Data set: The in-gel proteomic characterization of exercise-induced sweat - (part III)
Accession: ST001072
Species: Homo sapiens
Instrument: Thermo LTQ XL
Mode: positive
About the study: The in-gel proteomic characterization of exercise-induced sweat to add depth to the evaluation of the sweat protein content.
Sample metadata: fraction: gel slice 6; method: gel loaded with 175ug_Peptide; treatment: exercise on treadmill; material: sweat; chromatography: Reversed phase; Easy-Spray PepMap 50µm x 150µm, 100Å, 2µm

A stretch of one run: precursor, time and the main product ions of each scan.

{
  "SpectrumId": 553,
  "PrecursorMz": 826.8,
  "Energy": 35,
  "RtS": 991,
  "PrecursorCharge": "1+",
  "moz": [690.7,711.8,712.7,732.8,750.6,763.0,790.7,806.1,807.9,808.7],
  "height": [1000,79,628,448,103,135,188,76,170,918]
}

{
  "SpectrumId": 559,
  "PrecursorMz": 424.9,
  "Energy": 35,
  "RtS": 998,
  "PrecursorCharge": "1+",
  "moz": [159.0,311.0,330.3,330.9,348.7,388.9,406.0,406.9,408.0,425.0],
  "height": [1000,79,78,471,80,90,461,843,214,95]
}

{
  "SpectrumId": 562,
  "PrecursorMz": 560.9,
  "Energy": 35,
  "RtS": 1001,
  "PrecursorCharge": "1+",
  "moz": [425.0,447.0,466.0,466.9,500.4,541.1,542.2,542.9,543.9,560.7],
  "height": [236,260,167,836,157,156,641,1000,228,276]
}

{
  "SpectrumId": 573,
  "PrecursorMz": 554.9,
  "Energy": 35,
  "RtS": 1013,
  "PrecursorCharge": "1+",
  "moz": [418.8,441.2,460.9,494.0,519.0,535.4,536.2,536.9,538.0,554.8],
  "height": [155,173,465,173,148,158,364,1000,183,142]
}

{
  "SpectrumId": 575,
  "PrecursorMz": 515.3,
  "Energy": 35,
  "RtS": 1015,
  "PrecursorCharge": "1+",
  "moz": [175.1,242.1,257.3,420.8,421.8,480.4,481.4,496.9,497.6,498.3],
  "height": [281,296,247,419,302,300,300,1000,223,877]
}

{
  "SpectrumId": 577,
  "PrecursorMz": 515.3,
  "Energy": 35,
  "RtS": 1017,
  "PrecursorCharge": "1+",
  "moz": [175.1,242.1,257.2,274.1,420.8,421.9,480.5,481.5,497.0,498.2],
  "height": [275,289,386,146,228,221,249,361,881,1000]
}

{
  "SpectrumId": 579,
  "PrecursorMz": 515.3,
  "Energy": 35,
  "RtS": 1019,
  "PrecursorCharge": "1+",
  "moz": [175.1,242.0,257.1,421.0,422.0,480.5,481.4,496.3,497.0,498.1],
  "height": [270,279,429,181,152,320,328,208,851,1000]
}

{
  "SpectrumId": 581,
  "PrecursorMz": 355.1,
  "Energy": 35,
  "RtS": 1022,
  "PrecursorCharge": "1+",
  "moz": [260.9,267.1,284.7,336.8,337.9,339.1,354.8],
  "height": [33,1000,116,347,55,42,34]
}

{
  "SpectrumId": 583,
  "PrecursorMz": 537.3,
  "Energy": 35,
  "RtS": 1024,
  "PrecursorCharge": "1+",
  "moz": [381.2,422.9,442.8,443.8,477.3,518.6,519.4],
  "height": [214,82,149,58,457,229,1000]
}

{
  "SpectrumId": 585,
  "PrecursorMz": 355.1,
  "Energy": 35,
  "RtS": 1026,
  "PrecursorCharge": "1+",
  "moz": [261.0,267.0,285.0,336.8,337.9,339.0],
  "height": [35,1000,117,335,39,37]
}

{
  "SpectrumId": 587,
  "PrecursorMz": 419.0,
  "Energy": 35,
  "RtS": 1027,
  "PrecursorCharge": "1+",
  "moz": [304.8,324.9,328.9,330.0,331.1,400.3,400.9,401.9,403.0,418.7],
  "height": [82,521,72,85,95,239,1000,164,120,129]
}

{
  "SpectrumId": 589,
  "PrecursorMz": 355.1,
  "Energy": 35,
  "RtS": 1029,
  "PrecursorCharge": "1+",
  "moz": [261.1,267.0,285.0,336.8,339.1,354.8],
  "height": [44,1000,147,314,47,37]
}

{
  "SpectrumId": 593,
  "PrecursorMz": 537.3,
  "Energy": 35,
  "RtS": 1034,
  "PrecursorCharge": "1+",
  "moz": [381.2,442.8,443.8,477.3,519.3],
  "height": [150,58,35,349,1000]
}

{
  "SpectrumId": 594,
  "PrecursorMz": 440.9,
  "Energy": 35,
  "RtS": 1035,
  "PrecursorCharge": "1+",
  "moz": [158.9,325.9,327.0,345.9,346.9,404.9,421.8,422.9,423.9,440.8],
  "height": [267,93,73,76,181,76,663,1000,154,64]
}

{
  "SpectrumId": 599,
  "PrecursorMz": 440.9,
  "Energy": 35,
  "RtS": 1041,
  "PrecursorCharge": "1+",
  "moz": [159.0,325.9,346.9,396.3,397.2,421.3,422.0,422.8,423.9,440.8],
  "height": [260,122,158,70,64,220,417,1000,133,100]
}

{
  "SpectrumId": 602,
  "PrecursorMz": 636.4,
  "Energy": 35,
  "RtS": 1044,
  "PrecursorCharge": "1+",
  "moz": [395.2,462.3,508.3,618.5],
  "height": [141,36,1000,62]
}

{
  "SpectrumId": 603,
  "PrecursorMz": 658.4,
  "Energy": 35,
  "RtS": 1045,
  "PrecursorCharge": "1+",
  "moz": [303.2,304.1,349.3,416.3,417.4,462.4,530.5,614.5,638.4,640.4],
  "height": [125,84,116,493,118,1000,107,142,398,132]
}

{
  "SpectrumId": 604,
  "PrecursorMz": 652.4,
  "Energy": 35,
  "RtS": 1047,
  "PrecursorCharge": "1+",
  "moz": [410.2,478.4,480.4,506.4,511.5,524.4,607.9,608.5,624.4,634.4],
  "height": [249,542,137,132,135,121,125,633,168,1000]
}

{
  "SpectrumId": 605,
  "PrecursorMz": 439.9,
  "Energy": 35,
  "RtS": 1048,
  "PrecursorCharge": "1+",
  "moz": [197.1,310.2,325.7,345.8,395.0,420.2,421.1,421.9,423.3,430.3],
  "height": [270,168,172,150,101,139,772,1000,325,183]
}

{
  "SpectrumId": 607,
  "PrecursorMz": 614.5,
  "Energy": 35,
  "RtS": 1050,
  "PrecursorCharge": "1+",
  "moz": [197.1,242.1,337.2,355.3,373.2,440.5,450.3,468.4,486.4,596.4],
  "height": [100,61,228,290,228,216,244,1000,504,848]
}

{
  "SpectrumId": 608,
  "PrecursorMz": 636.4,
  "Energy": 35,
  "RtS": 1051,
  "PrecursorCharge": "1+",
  "moz": [395.3,462.4,508.4,618.5],
  "height": [126,38,1000,44]
}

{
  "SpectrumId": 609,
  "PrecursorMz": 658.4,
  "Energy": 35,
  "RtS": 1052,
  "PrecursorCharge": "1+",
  "moz": [303.2,349.4,416.3,417.4,462.4,490.4,530.3,614.5,638.5,640.5],
  "height": [129,127,547,124,1000,85,114,141,312,115]
}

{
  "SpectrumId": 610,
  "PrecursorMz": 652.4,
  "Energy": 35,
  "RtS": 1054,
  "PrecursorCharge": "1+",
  "moz": [297.2,410.2,478.3,480.4,506.4,511.3,524.4,608.4,624.5,634.4],
  "height": [81,226,517,159,104,151,147,739,152,1000]
}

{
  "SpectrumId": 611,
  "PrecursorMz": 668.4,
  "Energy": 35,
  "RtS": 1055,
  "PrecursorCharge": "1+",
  "moz": [409.2,426.3,427.2,437.3,495.3,496.5,623.3,624.5,649.5,650.4],
  "height": [252,158,106,78,95,249,219,1000,201,946]
}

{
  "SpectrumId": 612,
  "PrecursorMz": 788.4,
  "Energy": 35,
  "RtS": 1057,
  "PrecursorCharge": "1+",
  "moz": [652.4,668.6,674.4,689.3,690.4,769.5,770.4],
  "height": [1000,40,1000,39,57,58,86]
}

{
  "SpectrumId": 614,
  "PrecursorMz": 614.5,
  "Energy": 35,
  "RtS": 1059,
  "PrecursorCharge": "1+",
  "moz": [197.1,224.2,337.3,355.2,373.3,440.4,450.4,468.4,486.3,596.4],
  "height": [94,64,231,302,254,206,224,1000,513,866]
}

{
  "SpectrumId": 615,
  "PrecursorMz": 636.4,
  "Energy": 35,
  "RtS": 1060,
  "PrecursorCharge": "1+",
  "moz": [395.3,462.5,508.3,618.5],
  "height": [135,37,1000,43]
}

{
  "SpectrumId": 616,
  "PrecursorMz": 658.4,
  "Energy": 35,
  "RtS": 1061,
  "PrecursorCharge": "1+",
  "moz": [303.2,304.2,349.3,416.3,417.3,462.3,530.4,614.6,638.4,640.5],
  "height": [122,98,115,579,128,1000,123,128,374,116]
}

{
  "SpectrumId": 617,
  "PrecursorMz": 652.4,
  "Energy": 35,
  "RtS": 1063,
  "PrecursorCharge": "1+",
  "moz": [297.1,410.2,478.3,480.4,506.3,511.4,524.4,608.4,624.4,634.4],
  "height": [83,246,512,141,110,144,120,746,158,1000]
}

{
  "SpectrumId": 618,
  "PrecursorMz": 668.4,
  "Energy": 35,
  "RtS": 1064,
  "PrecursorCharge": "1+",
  "moz": [409.2,426.3,427.2,437.1,495.4,496.3,623.5,624.5,649.5,650.4],
  "height": [211,160,129,101,99,246,319,902,244,1000]
}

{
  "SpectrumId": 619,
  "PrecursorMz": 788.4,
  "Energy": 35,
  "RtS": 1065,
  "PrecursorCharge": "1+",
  "moz": [652.5,668.5,674.4,690.4,769.8,770.5],
  "height": [962,42,1000,49,73,60]
}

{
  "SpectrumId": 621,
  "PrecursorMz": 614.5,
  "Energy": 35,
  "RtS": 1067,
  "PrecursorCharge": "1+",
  "moz": [197.1,337.2,338.2,355.3,373.2,440.3,450.3,468.4,486.4,596.4],
  "height": [103,243,57,326,261,220,228,1000,500,881]
}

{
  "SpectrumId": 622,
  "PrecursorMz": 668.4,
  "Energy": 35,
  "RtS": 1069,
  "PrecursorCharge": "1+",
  "moz": [409.3,426.3,427.3,437.1,495.4,496.3,623.4,624.5,649.8,650.5],
  "height": [249,186,142,111,114,231,224,1000,368,796]
}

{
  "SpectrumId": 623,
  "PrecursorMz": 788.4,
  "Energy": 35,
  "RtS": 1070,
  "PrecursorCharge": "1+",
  "moz": [652.4,668.4,674.4,689.4,690.4,769.7,770.5],
  "height": [1000,51,977,30,55,77,72]
}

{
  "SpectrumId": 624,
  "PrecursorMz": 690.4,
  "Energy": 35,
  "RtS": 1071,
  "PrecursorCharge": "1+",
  "moz": [431.2,449.2,544.4,562.2,575.5,576.3,645.4,672.3],
  "height": [41,136,82,1000,37,63,33,129]
}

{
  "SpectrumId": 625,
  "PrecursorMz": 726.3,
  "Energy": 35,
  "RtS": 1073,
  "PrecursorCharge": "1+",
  "moz": [688.9,689.7,690.4,707.6,708.5],
  "height": [107,369,1000,57,40]
}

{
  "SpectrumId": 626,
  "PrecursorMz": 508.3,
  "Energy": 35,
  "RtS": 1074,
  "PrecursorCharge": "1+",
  "moz": [349.4,377.3,379.3,380.3,395.2,462.5,463.6,489.8,490.8,499.0],
  "height": [167,56,49,58,1000,70,37,138,74,30]
}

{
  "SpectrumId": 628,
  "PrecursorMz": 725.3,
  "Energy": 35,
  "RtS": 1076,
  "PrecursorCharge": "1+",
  "moz": [681.4,688.7,689.4,690.4,707.5,708.5],
  "height": [30,62,301,1000,53,45]
}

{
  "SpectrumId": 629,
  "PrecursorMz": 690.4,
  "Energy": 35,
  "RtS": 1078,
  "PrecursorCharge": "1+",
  "moz": [431.2,449.3,544.4,562.2,575.2,576.3,660.5,671.5,672.4],
  "height": [48,119,83,1000,40,77,36,60,123]
}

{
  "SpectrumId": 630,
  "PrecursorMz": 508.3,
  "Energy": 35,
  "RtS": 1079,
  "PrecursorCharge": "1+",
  "moz": [282.2,349.4,377.3,379.3,380.4,395.3,462.3,490.0,491.0],
  "height": [32,157,54,57,46,1000,72,155,49]
}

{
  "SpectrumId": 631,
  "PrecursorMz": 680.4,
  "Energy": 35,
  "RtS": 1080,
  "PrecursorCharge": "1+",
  "moz": [438.3,439.3,449.2,551.7,552.4,562.4,642.4,660.6,661.6,662.5],
  "height": [158,151,170,155,1000,342,227,531,687,723]
}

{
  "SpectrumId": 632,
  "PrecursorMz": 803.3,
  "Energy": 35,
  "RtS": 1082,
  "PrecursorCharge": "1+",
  "moz": [652.5,675.3,676.5,689.3,690.4,739.5,760.3,768.4,785.7,786.4],
  "height": [40,44,62,325,1000,66,34,37,95,136]
}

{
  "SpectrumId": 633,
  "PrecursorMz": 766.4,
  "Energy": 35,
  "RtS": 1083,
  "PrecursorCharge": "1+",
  "moz": [651.9,652.7,667.4,668.4,671.7,672.8,706.2,730.2,747.8,748.5],
  "height": [776,187,499,1000,139,136,195,422,689,796]
}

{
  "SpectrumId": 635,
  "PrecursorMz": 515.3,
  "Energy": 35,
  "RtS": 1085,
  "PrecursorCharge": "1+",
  "moz": [175.1,225.0,242.0,257.2,274.2,341.1,480.3,481.3,497.3,498.4],
  "height": [459,152,409,559,168,199,438,505,397,1000]
}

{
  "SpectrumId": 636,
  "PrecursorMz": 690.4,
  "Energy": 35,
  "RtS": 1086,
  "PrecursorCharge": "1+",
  "moz": [431.1,448.7,449.3,544.1,561.5,562.3,575.4,576.3,671.5,672.4],
  "height": [44,43,116,97,118,1000,64,86,46,181]
}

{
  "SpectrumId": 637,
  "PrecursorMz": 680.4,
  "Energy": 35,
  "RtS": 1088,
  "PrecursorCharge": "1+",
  "moz": [438.2,449.2,532.3,551.8,552.5,562.4,642.6,660.4,661.4,662.5],
  "height": [165,159,149,239,1000,294,213,558,676,806]
}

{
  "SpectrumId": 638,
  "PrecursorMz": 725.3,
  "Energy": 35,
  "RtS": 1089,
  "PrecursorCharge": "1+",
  "moz": [688.6,689.4,690.4,707.3,708.1],
  "height": [44,342,1000,35,67]
}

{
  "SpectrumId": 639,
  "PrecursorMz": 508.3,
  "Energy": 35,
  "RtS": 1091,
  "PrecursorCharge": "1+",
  "moz": [282.3,349.3,377.5,379.4,380.3,395.2,462.4,489.3,490.0,490.9],
  "height": [35,168,43,40,56,1000,83,49,119,57]
}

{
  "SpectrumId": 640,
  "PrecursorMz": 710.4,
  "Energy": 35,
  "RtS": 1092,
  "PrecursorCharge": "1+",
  "moz": [595.8,652.5,674.4,690.4,691.6,692.4],
  "height": [49,72,1000,35,79,84]
}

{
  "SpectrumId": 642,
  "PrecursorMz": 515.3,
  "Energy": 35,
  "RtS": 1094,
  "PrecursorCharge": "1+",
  "moz": [175.1,225.1,242.1,257.1,274.2,341.2,480.3,481.3,497.4,498.4],
  "height": [492,132,398,645,143,200,432,584,356,1000]
}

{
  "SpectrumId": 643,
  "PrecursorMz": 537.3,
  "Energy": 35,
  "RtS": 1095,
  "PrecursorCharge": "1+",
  "moz": [381.2,477.2,519.3,520.4],
  "height": [210,466,1000,43]
}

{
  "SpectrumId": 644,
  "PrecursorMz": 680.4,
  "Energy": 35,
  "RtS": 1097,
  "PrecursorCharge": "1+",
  "moz": [438.2,532.3,552.2,562.4,642.4,645.4,659.9,660.6,661.5,662.5],
  "height": [143,113,1000,230,178,95,104,476,521,684]
}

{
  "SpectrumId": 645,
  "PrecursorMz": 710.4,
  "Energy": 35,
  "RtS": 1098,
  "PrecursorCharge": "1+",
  "moz": [595.9,650.1,652.6,674.4,690.5,691.7,692.5],
  "height": [53,31,87,1000,32,92,94]
}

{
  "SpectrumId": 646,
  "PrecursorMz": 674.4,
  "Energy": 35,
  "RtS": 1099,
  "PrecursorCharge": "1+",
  "moz": [432.2,433.2,546.4,559.8,579.8,581.1,630.5,638.1,655.7,656.7],
  "height": [137,175,1000,281,111,80,132,76,343,619]
}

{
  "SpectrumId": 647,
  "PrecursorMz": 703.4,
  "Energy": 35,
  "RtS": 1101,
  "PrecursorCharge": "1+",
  "moz": [566.8,574.4,588.9,608.8,609.8,642.7,667.3,682.6,684.4,685.3],
  "height": [131,278,267,216,186,102,1000,179,523,807]
}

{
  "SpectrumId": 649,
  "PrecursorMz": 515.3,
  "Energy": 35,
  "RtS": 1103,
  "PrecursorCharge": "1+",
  "moz": [175.2,225.1,242.1,257.0,274.2,341.2,480.3,481.4,497.2,498.3],
  "height": [489,154,373,657,163,167,453,604,398,1000]
}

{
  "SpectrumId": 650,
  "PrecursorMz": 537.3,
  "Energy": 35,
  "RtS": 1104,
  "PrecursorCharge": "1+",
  "moz": [381.3,476.6,477.3,518.6,519.3,520.3],
  "height": [193,67,424,103,1000,71]
}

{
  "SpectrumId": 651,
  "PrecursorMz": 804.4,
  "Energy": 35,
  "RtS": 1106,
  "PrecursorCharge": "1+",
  "moz": [652.5,675.3,676.4,689.5,690.4,739.5,740.5,768.1,785.5,786.4],
  "height": [41,47,82,457,1000,112,50,43,108,183]
}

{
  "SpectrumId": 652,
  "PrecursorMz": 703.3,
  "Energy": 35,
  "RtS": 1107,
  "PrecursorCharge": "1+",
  "moz": [576.3,589.9,609.7,644.1,660.2,667.5,668.4,685.7,686.4,687.4],
  "height": [213,530,321,324,177,1000,553,684,803,207]
}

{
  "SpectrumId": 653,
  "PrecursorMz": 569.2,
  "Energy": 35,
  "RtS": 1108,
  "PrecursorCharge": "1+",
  "moz": [454.7,472.9,475.0,508.2,509.2,533.2,550.2,551.0,551.8,559.4],
  "height": [80,31,69,77,1000,56,52,316,113,42]
}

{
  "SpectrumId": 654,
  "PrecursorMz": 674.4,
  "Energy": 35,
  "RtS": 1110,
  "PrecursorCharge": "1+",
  "moz": [432.3,433.3,545.8,546.4,560.0,560.7,580.9,637.8,655.8,656.6],
  "height": [183,258,279,1000,193,133,145,165,481,645]
}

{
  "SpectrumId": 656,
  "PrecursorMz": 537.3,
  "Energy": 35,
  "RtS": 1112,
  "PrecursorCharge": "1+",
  "moz": [381.2,477.3,518.7,519.4,520.5],
  "height": [240,540,190,1000,57]
}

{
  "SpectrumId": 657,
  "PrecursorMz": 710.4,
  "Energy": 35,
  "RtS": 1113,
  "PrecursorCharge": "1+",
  "moz": [595.8,616.8,652.5,673.8,674.4,691.9,692.6],
  "height": [50,47,105,98,1000,116,74]
}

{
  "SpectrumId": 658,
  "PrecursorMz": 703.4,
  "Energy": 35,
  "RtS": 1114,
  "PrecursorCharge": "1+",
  "moz": [574.3,588.9,609.8,645.7,666.7,667.4,682.5,683.8,684.7,685.7],
  "height": [175,245,210,164,279,1000,258,201,794,604]
}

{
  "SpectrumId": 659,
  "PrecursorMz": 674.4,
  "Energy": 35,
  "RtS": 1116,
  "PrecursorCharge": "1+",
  "moz": [432.3,433.2,546.3,559.7,560.4,574.3,630.2,655.7,656.3,657.0],
  "height": [134,208,1000,244,164,89,114,274,593,108]
}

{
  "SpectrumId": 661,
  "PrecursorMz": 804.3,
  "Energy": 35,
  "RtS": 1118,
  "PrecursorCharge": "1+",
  "moz": [675.3,676.3,688.8,689.6,690.4,739.4,740.5,760.3,785.5,786.3],
  "height": [50,62,42,460,1000,95,61,62,139,174]
}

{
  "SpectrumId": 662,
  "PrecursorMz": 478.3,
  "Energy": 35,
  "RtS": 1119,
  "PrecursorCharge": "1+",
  "moz": [236.1,247.0,335.2,364.3,365.2,383.8,406.2,442.2,459.9,461.0],
  "height": [224,265,183,131,128,136,190,250,1000,380]
}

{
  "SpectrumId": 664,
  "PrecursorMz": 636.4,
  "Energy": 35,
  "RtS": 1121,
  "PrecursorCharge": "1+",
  "moz": [395.4,462.4,508.4,618.4],
  "height": [118,39,1000,55]
}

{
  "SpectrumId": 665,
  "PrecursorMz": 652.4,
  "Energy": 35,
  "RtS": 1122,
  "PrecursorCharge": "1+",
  "moz": [410.3,478.3,480.4,506.2,511.5,524.3,608.5,624.4,633.9,634.5],
  "height": [251,586,154,157,127,135,722,169,155,1000]
}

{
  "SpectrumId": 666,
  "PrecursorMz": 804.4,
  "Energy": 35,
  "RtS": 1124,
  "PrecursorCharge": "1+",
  "moz": [675.3,676.3,688.8,689.7,690.5,739.3,760.5,767.9,785.6,786.4],
  "height": [64,86,50,493,1000,119,63,80,180,207]
}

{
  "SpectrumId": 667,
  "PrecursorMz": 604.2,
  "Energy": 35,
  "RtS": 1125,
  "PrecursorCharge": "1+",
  "moz": [507.7,508.3,509.8,543.2,544.2,550.2,568.0,585.7,586.6,594.2],
  "height": [222,287,431,374,1000,144,442,891,784,179]
}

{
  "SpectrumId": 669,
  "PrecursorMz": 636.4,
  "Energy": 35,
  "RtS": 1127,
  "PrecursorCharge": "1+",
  "moz": [395.2,462.5,508.4,618.7],
  "height": [135,39,1000,56]
}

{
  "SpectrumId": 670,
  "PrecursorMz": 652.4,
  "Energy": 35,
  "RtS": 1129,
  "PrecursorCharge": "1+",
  "moz": [410.3,478.3,480.5,506.5,511.4,524.3,608.5,624.4,633.9,634.5],
  "height": [272,615,187,123,170,151,885,176,230,1000]
}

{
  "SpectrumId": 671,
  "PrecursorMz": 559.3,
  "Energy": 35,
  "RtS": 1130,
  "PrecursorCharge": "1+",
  "moz": [219.0,440.2,444.9,464.8,479.2,499.3,517.2,540.3,541.1,542.0],
  "height": [39,131,32,53,60,1000,87,35,182,100]
}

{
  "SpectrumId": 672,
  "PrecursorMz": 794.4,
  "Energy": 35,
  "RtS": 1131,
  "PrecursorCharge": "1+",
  "moz": [658.5,674.4,679.7,680.5,756.2,757.4,758.2,774.4,775.7,776.5],
  "height": [1000,173,253,356,193,117,281,223,342,649]
}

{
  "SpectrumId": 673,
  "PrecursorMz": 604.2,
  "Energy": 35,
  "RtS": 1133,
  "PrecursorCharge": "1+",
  "moz": [489.9,508.2,509.9,543.4,544.2,567.5,568.3,585.0,586.0,586.9],
  "height": [167,298,300,351,592,200,306,252,1000,237]
}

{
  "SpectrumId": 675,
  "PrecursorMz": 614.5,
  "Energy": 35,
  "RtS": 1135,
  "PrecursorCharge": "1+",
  "moz": [197.2,327.4,337.2,355.3,373.3,440.4,450.4,468.3,486.4,596.4],
  "height": [94,67,217,309,250,209,233,1000,484,905]
}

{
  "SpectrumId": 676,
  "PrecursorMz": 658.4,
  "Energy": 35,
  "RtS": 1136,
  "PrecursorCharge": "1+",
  "moz": [303.2,349.3,416.3,417.3,462.4,530.3,614.5,638.4,639.9,640.8],
  "height": [116,127,583,116,1000,142,146,828,124,212]
}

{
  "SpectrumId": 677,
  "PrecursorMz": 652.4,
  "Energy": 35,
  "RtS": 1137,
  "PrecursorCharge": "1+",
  "moz": [410.3,478.3,480.4,506.3,511.4,523.5,524.4,608.5,624.4,634.4],
  "height": [224,528,138,111,132,84,105,763,132,1000]
}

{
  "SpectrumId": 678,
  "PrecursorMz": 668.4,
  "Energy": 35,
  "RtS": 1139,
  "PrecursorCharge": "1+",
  "moz": [409.2,426.3,427.2,496.3,522.3,554.3,623.6,624.4,649.6,650.5],
  "height": [274,218,132,271,91,109,305,982,339,1000]
}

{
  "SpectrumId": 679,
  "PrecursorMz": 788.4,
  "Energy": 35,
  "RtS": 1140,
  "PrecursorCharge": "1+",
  "moz": [652.5,660.3,668.4,673.9,674.5,690.4,744.3,752.4,769.7,770.4],
  "height": [1000,32,56,139,807,67,44,37,57,128]
}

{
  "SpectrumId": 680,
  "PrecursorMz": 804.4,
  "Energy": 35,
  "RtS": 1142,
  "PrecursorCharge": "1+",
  "moz": [652.6,675.3,676.4,689.6,690.5,739.4,740.5,760.3,785.7,786.4],
  "height": [59,89,61,468,1000,146,64,59,199,148]
}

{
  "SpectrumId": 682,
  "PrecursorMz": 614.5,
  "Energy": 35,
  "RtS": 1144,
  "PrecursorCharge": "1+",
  "moz": [197.1,337.3,355.3,373.3,440.4,450.4,468.4,486.3,595.7,596.4],
  "height": [87,224,331,240,209,252,1000,514,99,857]
}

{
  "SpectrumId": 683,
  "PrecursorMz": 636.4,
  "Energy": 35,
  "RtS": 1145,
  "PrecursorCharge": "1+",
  "moz": [395.4,462.3,508.4,618.5],
  "height": [111,39,1000,49]
}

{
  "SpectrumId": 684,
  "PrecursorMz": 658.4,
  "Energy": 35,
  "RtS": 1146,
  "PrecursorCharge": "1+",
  "moz": [303.2,349.4,416.3,417.3,462.4,490.5,530.3,614.5,638.5,640.5],
  "height": [131,119,497,147,1000,96,146,186,928,274]
}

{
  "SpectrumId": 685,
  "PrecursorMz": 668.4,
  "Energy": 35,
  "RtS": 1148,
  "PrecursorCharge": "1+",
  "moz": [409.1,426.3,427.3,496.3,539.6,554.4,623.3,624.5,649.7,650.5],
  "height": [291,189,139,230,90,97,209,1000,427,875]
}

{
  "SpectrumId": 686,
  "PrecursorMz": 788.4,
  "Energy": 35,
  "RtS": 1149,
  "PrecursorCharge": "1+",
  "moz": [652.4,660.3,668.2,674.4,690.5,744.2,752.4,769.6,770.5],
  "height": [1000,33,59,1000,75,40,32,88,138]
}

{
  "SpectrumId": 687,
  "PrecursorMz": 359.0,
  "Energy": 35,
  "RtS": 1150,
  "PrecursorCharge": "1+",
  "moz": [175.2,265.0,270.1,271.1,279.0,315.0,340.9,342.0,350.3,359.0],
  "height": [35,54,35,36,33,44,1000,140,44,76]
}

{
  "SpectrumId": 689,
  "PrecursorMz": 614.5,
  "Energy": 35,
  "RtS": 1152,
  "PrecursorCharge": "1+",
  "moz": [197.1,337.2,355.3,373.3,440.3,450.3,468.4,486.3,595.8,596.5],
  "height": [90,217,312,236,219,244,1000,499,95,820]
}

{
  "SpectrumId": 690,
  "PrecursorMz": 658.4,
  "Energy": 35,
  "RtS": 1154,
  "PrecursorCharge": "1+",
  "moz": [303.2,304.3,349.3,416.2,417.3,462.4,530.4,614.5,638.4,640.5],
  "height": [121,106,126,511,128,1000,111,115,975,243]
}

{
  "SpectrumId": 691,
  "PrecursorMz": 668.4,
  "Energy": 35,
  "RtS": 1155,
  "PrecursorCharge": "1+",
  "moz": [409.2,426.3,427.3,496.3,522.3,553.6,623.5,624.4,649.8,650.5],
  "height": [266,216,125,279,92,97,273,1000,299,958]
}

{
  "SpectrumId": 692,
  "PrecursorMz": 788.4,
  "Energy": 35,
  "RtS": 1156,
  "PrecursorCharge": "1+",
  "moz": [652.4,668.4,674.4,690.5,693.9,744.4,752.4,769.5,770.3],
  "height": [924,56,1000,68,31,35,38,59,180]
}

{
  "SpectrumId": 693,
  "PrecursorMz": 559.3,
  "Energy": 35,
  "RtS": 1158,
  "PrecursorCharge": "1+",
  "moz": [219.1,428.3,440.2,464.8,479.2,499.3,517.3,540.5,541.2,542.1],
  "height": [35,33,133,52,63,1000,86,81,213,81]
}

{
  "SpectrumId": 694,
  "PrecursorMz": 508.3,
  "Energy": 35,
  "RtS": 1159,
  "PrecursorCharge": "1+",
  "moz": [349.2,377.4,380.4,395.2,413.7,462.4,463.6,490.0,491.0,499.0],
  "height": [179,62,53,1000,35,56,33,308,117,44]
}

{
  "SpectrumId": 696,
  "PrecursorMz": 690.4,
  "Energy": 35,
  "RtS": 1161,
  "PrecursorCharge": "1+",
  "moz": [431.1,449.4,544.3,561.5,562.2,575.6,576.4,630.3,671.6,672.5],
  "height": [61,150,119,181,1000,100,188,75,80,284]
}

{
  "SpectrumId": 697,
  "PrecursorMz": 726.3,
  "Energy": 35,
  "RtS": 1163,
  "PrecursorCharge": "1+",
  "moz": [611.9,688.3,689.4,690.4,707.3,708.1],
  "height": [61,38,350,1000,33,138]
}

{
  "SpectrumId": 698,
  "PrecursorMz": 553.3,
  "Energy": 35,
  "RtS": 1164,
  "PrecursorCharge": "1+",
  "moz": [422.3,438.3,458.8,493.2,511.4,516.9,518.1,534.4,535.1,536.1],
  "height": [219,96,61,1000,75,63,186,109,252,410]
}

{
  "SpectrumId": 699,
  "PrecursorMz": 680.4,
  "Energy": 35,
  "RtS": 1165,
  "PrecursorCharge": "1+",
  "moz": [438.3,439.2,551.8,552.5,562.3,642.3,643.8,660.5,661.5,662.5],
  "height": [170,151,339,775,236,235,173,481,1000,986]
}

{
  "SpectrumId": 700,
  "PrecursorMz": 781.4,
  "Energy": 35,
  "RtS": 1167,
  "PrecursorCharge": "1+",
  "moz": [652.3,666.7,699.4,716.3,717.4,736.4,744.5,745.4,762.7,763.5],
  "height": [216,169,180,232,1000,128,166,160,519,476]
}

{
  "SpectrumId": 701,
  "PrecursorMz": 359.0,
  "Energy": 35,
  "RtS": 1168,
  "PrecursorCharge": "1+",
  "moz": [264.9,315.2,323.1,324.3,327.1,340.3,341.0,341.9,349.8,358.8],
  "height": [68,57,75,56,53,216,1000,184,52,105]
}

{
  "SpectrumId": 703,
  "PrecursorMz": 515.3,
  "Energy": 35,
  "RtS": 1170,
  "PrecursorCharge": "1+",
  "moz": [175.1,225.0,242.1,257.1,274.2,341.2,480.4,481.3,497.2,498.3],
  "height": [448,156,446,619,156,190,412,619,430,1000]
}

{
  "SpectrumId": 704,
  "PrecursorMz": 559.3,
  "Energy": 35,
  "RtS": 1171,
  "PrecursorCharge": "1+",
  "moz": [440.3,479.3,499.3,517.2,521.2,522.7,539.3,540.4,541.2,542.1],
  "height": [117,66,1000,75,34,43,36,79,184,80]
}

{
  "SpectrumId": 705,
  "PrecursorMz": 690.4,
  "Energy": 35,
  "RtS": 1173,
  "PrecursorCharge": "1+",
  "moz": [449.3,544.4,561.5,562.4,575.5,576.5,630.1,660.3,671.7,672.5],
  "height": [172,106,124,1000,140,162,70,59,173,232]
}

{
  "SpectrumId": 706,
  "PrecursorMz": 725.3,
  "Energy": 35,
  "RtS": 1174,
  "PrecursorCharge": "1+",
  "moz": [611.8,689.4,690.4,707.4,708.1,708.9],
  "height": [51,311,1000,47,92,43]
}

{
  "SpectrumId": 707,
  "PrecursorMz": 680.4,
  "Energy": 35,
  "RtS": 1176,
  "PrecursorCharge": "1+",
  "moz": [438.2,439.4,552.4,562.4,565.8,642.4,644.4,660.5,661.5,662.5],
  "height": [159,170,1000,259,181,165,189,504,883,971]
}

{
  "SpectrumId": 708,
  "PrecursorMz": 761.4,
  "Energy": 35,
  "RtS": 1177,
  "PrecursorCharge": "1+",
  "moz": [474.1,646.9,670.5,723.5,724.7,725.5,726.8,742.5,743.3,744.3],
  "height": [109,333,171,109,165,560,104,396,542,1000]
}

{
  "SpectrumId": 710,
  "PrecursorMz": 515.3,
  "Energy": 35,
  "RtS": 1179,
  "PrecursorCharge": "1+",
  "moz": [175.0,242.1,257.1,274.2,341.3,480.3,481.4,496.7,497.4,498.4],
  "height": [485,454,687,149,171,528,557,148,366,1000]
}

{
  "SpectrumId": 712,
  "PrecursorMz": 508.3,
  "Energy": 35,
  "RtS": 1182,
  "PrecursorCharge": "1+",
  "moz": [267.2,349.3,377.3,380.3,395.3,413.9,462.4,464.3,490.0,491.1],
  "height": [55,83,44,1000,618,43,56,42,247,111]
}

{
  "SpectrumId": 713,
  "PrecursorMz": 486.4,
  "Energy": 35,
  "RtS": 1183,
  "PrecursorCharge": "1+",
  "moz": [147.1,199.3,227.1,242.2,260.2,295.1,340.2,450.0,467.8,468.7],
  "height": [106,102,508,239,1000,110,96,91,360,258]
}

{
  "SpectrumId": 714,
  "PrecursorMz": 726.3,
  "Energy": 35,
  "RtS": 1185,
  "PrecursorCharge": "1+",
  "moz": [611.9,681.3,682.4,688.6,689.6,690.5,707.6,708.3],
  "height": [73,42,35,68,396,1000,102,126]
}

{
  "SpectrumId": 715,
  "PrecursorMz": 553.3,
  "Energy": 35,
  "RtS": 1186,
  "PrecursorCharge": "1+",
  "moz": [422.3,438.4,458.8,493.3,516.9,518.3,534.8,535.5,536.2,543.6],
  "height": [226,184,62,1000,80,194,348,73,338,77]
}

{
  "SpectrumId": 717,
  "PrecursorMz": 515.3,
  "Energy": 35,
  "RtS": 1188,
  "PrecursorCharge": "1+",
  "moz": [175.1,225.0,242.1,257.1,274.3,341.1,480.3,481.4,497.2,498.3],
  "height": [405,155,404,598,185,195,406,553,327,1000]
}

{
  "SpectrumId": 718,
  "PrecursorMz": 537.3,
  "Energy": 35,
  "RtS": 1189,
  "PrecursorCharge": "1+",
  "moz": [381.3,477.3,519.3,520.4],
  "height": [183,445,1000,61]
}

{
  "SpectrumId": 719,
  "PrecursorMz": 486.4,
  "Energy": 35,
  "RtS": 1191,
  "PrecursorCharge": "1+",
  "moz": [147.1,199.2,227.0,242.1,260.2,295.1,373.2,392.9,467.8,468.9],
  "height": [82,136,502,258,1000,174,110,84,576,255]
}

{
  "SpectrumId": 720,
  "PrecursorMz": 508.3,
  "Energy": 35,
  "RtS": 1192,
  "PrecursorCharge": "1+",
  "moz": [267.2,349.3,380.3,395.3,462.4,464.5,489.3,490.0,491.0,498.8],
  "height": [81,72,1000,551,50,39,43,184,144,46]
}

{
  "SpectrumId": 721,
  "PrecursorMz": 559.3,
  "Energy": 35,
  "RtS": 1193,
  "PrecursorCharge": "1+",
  "moz": [440.3,464.8,479.2,499.3,517.3,523.3,539.2,540.4,541.1,542.0],
  "height": [122,64,83,1000,59,32,54,66,173,115]
}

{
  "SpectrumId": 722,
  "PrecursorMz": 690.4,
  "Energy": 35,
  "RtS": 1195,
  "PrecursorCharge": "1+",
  "moz": [431.2,449.1,544.3,562.3,575.3,576.2,630.3,671.4,672.2,673.1],
  "height": [59,166,80,1000,69,245,66,99,330,96]
}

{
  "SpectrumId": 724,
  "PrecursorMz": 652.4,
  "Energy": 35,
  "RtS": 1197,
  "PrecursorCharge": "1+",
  "moz": [410.3,478.4,480.3,506.3,511.4,524.4,608.4,624.4,633.7,634.5],
  "height": [242,626,185,132,167,112,850,137,161,1000]
}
